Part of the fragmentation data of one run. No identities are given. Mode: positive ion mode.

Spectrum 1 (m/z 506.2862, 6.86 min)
5–25 %: 93.117 121.066 145.049 146.034 158.957 159.085 184.071 192.963 197.986 211.932 247.136 251.133 277.149 292.094 314.288 317.050 321.210 342.804 376.051 385.248 416.228 420.188 431.797 471.279 503.290
> 25 %: 104.105 148.088 313.274 410.260 411.259 445.262 446.245 447.246 448.242 470.283 503.400

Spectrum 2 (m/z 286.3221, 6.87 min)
5–25 %: 88.071 98.973 105.073 113.056 115.071 118.920 132.994 138.029 140.944 144.071 144.097 147.029 148.808 149.010 152.932 156.037 167.021 168.925 170.079 171.113 174.999 188.920 201.042 209.013 227.030 235.927 245.026 260.090 260.912 261.913 266.150 275.124
> 25 %: 109.100 112.990 130.999 284.327

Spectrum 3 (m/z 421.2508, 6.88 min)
5–25 %: 105.071 120.965 150.083 157.098 163.147 164.102 179.029 185.088 205.052 224.131 233.220 246.077 251.132 263.969 266.871 267.076 267.131 296.159 307.216 307.933 308.143 343.098 357.131 359.229 362.223 363.102 381.232 419.221 419.314
> 25 %: 146.980 179.146 184.084 193.104 221.055 310.127 321.141

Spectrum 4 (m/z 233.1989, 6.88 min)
5–25 %: 90.049 103.079 104.013 115.048 119.082 120.056 121.101 123.007 123.113 125.053 131.081 132.062 133.068 133.104 135.117 141.067 145.066 147.077 148.117 151.040 152.065 154.143 159.111 160.122 162.030 163.122 168.088 175.146 189.166 198.914 218.162 220.132
> 25 %: 187.109 201.123 203.140 217.153

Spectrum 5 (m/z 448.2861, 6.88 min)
> 25 %: 114.095 131.066 141.050 149.058 172.943 188.108 189.164 221.119 225.187 241.218 243.206 256.294 264.898 266.114 269.159 280.297 283.199 288.086 301.171 303.125 316.327 321.152 346.202 351.093 368.882 380.972 385.156 387.135 388.239 389.237 391.179 397.952 401.141 425.142 428.210 445.351

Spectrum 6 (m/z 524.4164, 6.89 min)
5–25 %: 105.069 137.056 138.064 144.100 184.001 184.068 197.158 216.149 219.144 236.194 237.147 251.117 263.197 274.150 291.142 333.151 342.686 347.132 350.851 362.662 363.171 409.783 434.933 441.207 449.194 458.331 463.386 465.316 466.824 483.277 506.381 507.389 521.406 522.333 522.374
> 25 %: 236.146

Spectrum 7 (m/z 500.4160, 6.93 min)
5–25 %: 125.093 131.064 144.104 149.049 158.929 178.090 180.184 180.957 202.133 224.169 234.084 235.169 238.147 241.153 242.161 247.233 258.270 266.143 269.227 273.072 291.227 304.194 314.097 340.288 356.180 415.269 420.261 423.326 431.838 433.183 434.194 498.336 498.378
> 25 %: 181.088 236.146 482.392

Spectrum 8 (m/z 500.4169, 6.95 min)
5–25 %: 120.093 144.085 181.035 184.065 186.996 195.139 202.093 205.138 207.138 218.140 234.157 235.120 237.153 258.279 275.005 279.147 285.158 293.165 305.260 307.116 307.182 319.062 339.281 343.227 348.138 357.160 383.045 384.066 410.286 438.384 475.225 497.327 497.825
> 25 %: 236.148 482.379 498.320

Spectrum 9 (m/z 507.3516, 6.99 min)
> 25 %: 97.096 109.100 111.040 116.066 135.078 173.093 173.143 176.991 179.110 189.151 195.002 202.147 206.998 229.138 239.237 265.113 269.039 270.313 276.924 285.284 291.194 313.275 314.278 335.208 348.050 350.185 359.710 378.127 410.263 421.079 446.236 450.226 457.259 470.284 471.295 505.338

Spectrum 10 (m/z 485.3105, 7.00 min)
> 25 %: 121.065 133.094 146.037 148.032 157.101 191.176 206.134 215.138 252.121 279.158 288.919 293.245 295.034 299.285 307.226 313.272 314.279 331.237 350.118 370.271 371.150 375.268 406.249 408.234 410.821 419.858 424.258 427.260 428.858 447.297 461.282 461.898 465.150 483.224 483.282 483.362

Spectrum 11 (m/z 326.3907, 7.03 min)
5–25 %: 54.891 80.930 95.085 109.064 121.118 140.071 205.015 213.128 220.892 242.909 277.076 282.306 308.154 310.338 320.825
> 25 %: 107.082 121.072 123.115 131.089 134.126 135.045 144.083 161.130 182.095 184.210 186.220 190.903 197.013 214.256 226.144 239.133 246.974 249.146 275.145 277.189 309.056

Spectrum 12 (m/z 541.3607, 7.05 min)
5–25 %: 97.065 98.058 111.078 141.050 149.095 156.135 197.015 207.258 235.100 237.041 242.078 266.208 267.125 269.972 271.318 275.196 279.079 283.221 293.163 335.159 340.225 347.096 349.081 352.885 359.165 366.210 371.180 379.013 379.121 379.175 379.295 453.249 515.205 524.262
> 25 %: 270.313 286.309

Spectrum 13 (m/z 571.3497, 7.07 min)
≤ 5 %: 48.069 139.074 181.045 205.101 224.173 246.077 247.201 249.203 258.113 270.307 278.144 281.146 281.180 281.223 291.232 292.216 293.204 301.254 303.145 303.230 304.145 307.155 315.189 319.160 384.134 389.041 400.673 406.811 413.260 569.309
5–25 %: 245.078 279.153 294.176 302.143
> 25 %: 293.171 301.139

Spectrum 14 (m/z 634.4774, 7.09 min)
5–25 %: 135.122 140.987 149.100 155.107 158.955 175.098 177.114 211.154 219.129 247.207 271.312 289.243 294.190 301.141 349.276 355.182 361.275 362.172 364.150 365.123 379.234 403.239 405.263 421.266 477.112 488.073 501.318 540.700 563.229 573.331 591.376 618.427
> 25 %: 133.084 270.314 291.229 365.191

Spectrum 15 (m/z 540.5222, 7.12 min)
5–25 %: 111.078 113.047 118.051 139.108 145.095 149.096 155.803 156.136 163.150 189.090 215.146 227.012 233.850 236.750 256.995 257.142 261.009 271.314 297.136 302.147 316.196 336.031 355.106 366.238 419.270 451.222 452.228 457.058 464.316 470.021 482.259 489.247 537.305 537.437 538.485
> 25 %: 270.314

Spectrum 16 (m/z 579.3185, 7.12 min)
5–25 %: 104.104 132.987 133.086 163.079 173.129 194.839 219.049 276.099 287.313 288.969 303.150 305.229 311.155 312.244 315.192 323.236 330.671 366.154 369.032 376.827 406.984 476.225 489.225 501.237 546.454 576.873 577.361 577.428 577.479
> 25 %: 270.313 293.167 301.137 302.143 315.973 559.498 576.406

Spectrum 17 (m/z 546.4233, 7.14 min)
5–25 %: 107.044 121.072 135.116 158.997 201.008 210.975 221.081 221.134 246.152 261.183 265.145 270.146 277.170 287.068 308.899 315.210 330.722 336.860 337.884 342.307 359.206 373.193 403.227 426.240 435.216 471.269 486.280 544.351
> 25 %: 133.084 165.086 209.114 247.204 270.315 291.229 293.174 543.335

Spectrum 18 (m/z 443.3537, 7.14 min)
> 25 %: 107.084 119.083 135.082 163.000 165.086 167.032 175.152 177.125 187.122 190.066 201.155 205.161 208.125 215.988 232.926 237.115 270.107 270.317 275.107 279.170 293.132 297.201 310.208 312.197 313.164 315.189 316.179 331.167 332.248 333.192 349.168 366.197 383.132 387.179 399.256 420.168

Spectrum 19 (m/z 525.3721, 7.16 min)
> 25 %: 157.098 164.917 177.086 177.111 184.074 216.102 221.135 244.958 247.162 249.134 253.141 258.283 275.152 294.186 310.167 313.167 315.659 327.202 329.128 331.207 341.304 345.263 352.161 365.162 365.189 373.231 376.263 379.211 403.255 408.081 421.275 440.063 457.988 512.233 522.356 523.300

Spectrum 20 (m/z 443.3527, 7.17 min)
5–25 %: 46.985 226.141 435.764
> 25 %: 52.975 119.085 121.063 133.031 137.095 164.115 165.086 165.106 166.090 167.138 181.119 188.150 188.885 201.099 204.119 208.134 226.009 239.041 247.202 253.086 253.146 279.154 289.159 333.046 336.857 341.266 355.227 357.275 373.193 376.012 381.183 415.700 441.334

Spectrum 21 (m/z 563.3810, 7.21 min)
≤ 5 %: 117.087 121.101 181.052 206.993 249.109 279.107 281.094 283.168 290.199 290.892 291.228 295.183 296.167 296.191 299.154 307.137 311.153 315.189 325.980 327.689 331.255 361.834 367.214 377.218 421.777 427.215 431.277 442.300 561.248
5–25 %: 270.312 271.158 288.200 294.175 501.326 561.395
> 25 %: 293.171

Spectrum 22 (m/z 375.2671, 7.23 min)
> 25 %: 60.003 96.992 107.078 121.099 125.058 125.091 136.116 136.991 141.067 147.870 155.005 164.920 173.132 175.142 197.013 201.006 207.973 208.079 208.990 214.036 216.152 221.025 226.168 243.210 249.122 261.152 264.120 286.930 291.133 307.158 308.155 313.192 315.187 316.296 317.214 354.212

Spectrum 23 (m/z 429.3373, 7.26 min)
5–25 %: 96.091 129.063 131.085 138.038 142.080 149.068 149.124 154.975 171.030 173.027 173.098 177.051 187.108 191.173 216.146 217.054 236.089 276.159 285.185 292.169 293.166 312.329 316.197 318.142 335.003 345.178 349.164 360.275 363.247 381.206 407.277 407.977 412.419
> 25 %: 311.292 312.287 315.191

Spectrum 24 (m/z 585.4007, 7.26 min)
5–25 %: 142.092 145.100 167.104 179.085 187.141 195.009 234.121 237.081 267.197 273.141 275.159 289.209 290.211 293.831 294.175 294.323 295.177 297.231 306.186 311.110 311.249 318.197 328.961 359.207 362.978 371.161 372.078 390.404 451.226 485.175 537.281 557.199 583.387
> 25 %: 293.170 313.204 316.196

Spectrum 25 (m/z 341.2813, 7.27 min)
> 25 %: 82.985 109.103 110.106 119.092 121.112 122.103 123.111 125.093 131.085 132.076 133.100 136.111 136.993 150.088 151.143 163.033 164.102 165.088 169.095 170.011 173.132 183.114 189.125 212.980 227.108 228.860 232.916 233.068 237.096 238.078 247.083 249.313 254.243 276.156 291.200 295.037

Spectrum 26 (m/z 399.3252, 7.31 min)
> 25 %: 93.073 107.091 113.107 123.078 130.152 136.995 137.056 143.088 144.083 151.149 153.052 159.083 161.096 163.110 181.033 181.052 185.086 195.115 198.017 205.187 210.969 215.015 218.123 230.133 233.031 241.921 246.021 249.046 286.316 287.075 291.221 294.983 311.044 322.199 351.997 367.406

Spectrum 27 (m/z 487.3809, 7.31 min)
> 25 %: 99.048 130.073 133.091 137.058 138.999 149.098 176.989 177.115 197.005 201.040 203.105 215.015 215.138 217.110 225.071 230.161 239.087 264.106 270.133 273.184 291.146 295.202 314.236 316.987 375.259 376.326 394.814 402.183 419.188 419.968 427.256 437.270 445.262 446.269 456.179 484.983

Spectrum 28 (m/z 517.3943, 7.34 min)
> 25 %: 140.139 143.138 152.117 155.064 199.128 205.122 207.133 212.057 225.199 228.097 236.150 248.123 249.124 249.179 266.147 267.190 269.182 274.093 288.969 301.220 304.059 305.167 312.256 349.161 357.135 387.206 406.443 430.285 436.912 447.278 460.277 481.146 482.802 487.313 505.342 514.404

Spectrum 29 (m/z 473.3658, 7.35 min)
> 25 %: 113.001 123.042 133.065 133.090 147.115 156.072 161.975 164.153 180.184 186.083 191.038 197.089 201.124 205.132 207.063 208.061 225.074 227.177 261.102 266.982 281.143 281.178 293.176 294.073 303.160 311.248 373.265 385.179 402.000 416.267 425.336 443.310 449.321 471.248 471.278 471.342

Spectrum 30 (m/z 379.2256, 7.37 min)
> 25 %: 104.996 119.012 119.046 119.085 125.058 129.053 137.091 143.073 144.076 164.080 180.968 185.075 188.150 191.121 193.080 197.083 203.034 204.110 227.985 229.168 230.118 231.091 231.997 250.021 253.152 261.183 265.145 267.188 270.310 281.043 293.173 301.171 317.096 318.221 336.214 337.207

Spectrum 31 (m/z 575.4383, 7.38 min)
> 25 %: 193.077 205.078 223.098 233.169 255.123 258.275 286.309 289.244 291.149 291.200 292.302 305.247 309.179 309.207 311.258 320.230 333.194 341.067 349.181 361.853 365.177 372.167 372.228 374.219 374.852 389.242 390.295 392.227 405.220 452.280 471.187 491.368 567.342 569.059 573.409 573.703

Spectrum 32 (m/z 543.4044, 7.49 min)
> 25 %: 106.032 115.069 116.077 117.088 139.072 157.100 175.131 176.139 186.122 215.138 255.190 258.277 275.122 277.134 291.215 293.126 294.135 299.192 302.206 303.157 303.214 316.962 356.185 357.090 379.204 383.103 388.210 390.253 390.763 447.283 473.177 498.360 498.492 505.347 507.501 541.315

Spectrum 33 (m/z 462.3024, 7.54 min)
5–25 %: 107.047 107.084 152.015 169.081 177.082 181.096 190.121 227.148 228.144 230.117 231.118 235.160 277.105 290.136 329.213 343.238 347.132 350.869 376.248 405.212
> 25 %: 155.076 175.078 181.120 208.132 218.102 226.143 232.080 249.137 266.138 343.192 350.157 361.201 400.241 402.261 403.272 460.262

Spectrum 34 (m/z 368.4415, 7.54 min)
5–25 %: 104.025 109.068 109.928 119.084 124.146 133.006 133.063 136.951 144.061 149.117 168.108 176.101 178.111 197.121 205.109 267.089 267.854 268.300 273.114 281.196 291.981 338.212
> 25 %: 121.064 121.099 134.094 136.113 148.108 155.104 156.172 157.175 164.105 194.113 212.125 254.285 256.296 257.305

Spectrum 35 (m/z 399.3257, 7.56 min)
> 25 %: 112.042 113.060 119.083 130.155 137.131 149.132 157.015 157.126 161.132 166.154 171.004 173.111 175.017 175.142 180.179 181.089 182.084 189.123 209.135 229.069 231.073 232.935 239.102 252.877 256.074 294.866 297.181 298.170 300.195 339.221 342.009 343.194 354.178 360.366 366.060 397.286

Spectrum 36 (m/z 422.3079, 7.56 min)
5–25 %: 107.047 109.023 119.091 121.026 121.101 122.104 125.058 133.084 135.080 135.110 148.117 153.053 153.090 180.134 181.156 194.088 204.136 207.127 210.115 212.023 222.163 255.059 257.245 268.160 285.041 309.120 311.177 323.222 365.200 367.203 381.280
> 25 %: 181.124 208.132 250.140 251.145 310.160

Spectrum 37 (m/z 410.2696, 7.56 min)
5–25 %: 85.894 97.055 97.088 109.101 119.085 127.073 137.061 137.128 157.034 160.124 161.093 164.080 169.138 179.064 188.120 218.146 221.046 232.932 239.087 244.083 250.153 259.084 271.040 291.160 292.312 295.143 298.130 299.120 302.200 329.204 343.243 350.230 383.160
> 25 %: 180.097 196.114 236.159

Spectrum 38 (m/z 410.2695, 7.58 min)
5–25 %: 118.004 149.022 264.125 293.068 351.232
> 25 %: 112.082 137.060 137.133 139.006 149.128 166.090 180.098 183.103 194.112 195.111 199.133 205.112 207.055 223.098 228.061 229.907 236.161 238.107 257.107 272.142 285.018 298.129 302.216 309.242 315.192 316.880 332.219 335.353 341.155 342.230 345.097

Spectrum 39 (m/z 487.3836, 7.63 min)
> 25 %: 107.959 132.976 164.115 172.052 194.037 194.135 205.132 212.123 214.134 219.138 225.070 231.160 239.092 250.930 251.088 255.122 260.135 265.063 266.137 289.680 307.057 316.267 337.821 340.166 349.160 351.302 357.232 365.149 365.282 377.226 407.265 419.225 435.198 441.337 448.992 485.310

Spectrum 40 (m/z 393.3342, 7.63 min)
5–25 %: 94.026 121.103 123.038 125.095 126.092 128.058 135.044 148.064 150.089 153.051 155.032 164.099 177.088 179.120 193.054 203.104 208.162 221.072 249.199 251.899 263.158 267.157 276.191 281.196 283.098 304.221 305.232 332.864 333.205 346.306 350.202 369.257 374.298 391.273
> 25 %: 262.178 263.184

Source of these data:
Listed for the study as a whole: Acropora, Porites
Instrument: maXis
Method: maXis qTOF positive mode
Extract: 70% methanol
Setting: Vostok island
Material: coral or algae tissue disc
Transect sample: E
Dataset: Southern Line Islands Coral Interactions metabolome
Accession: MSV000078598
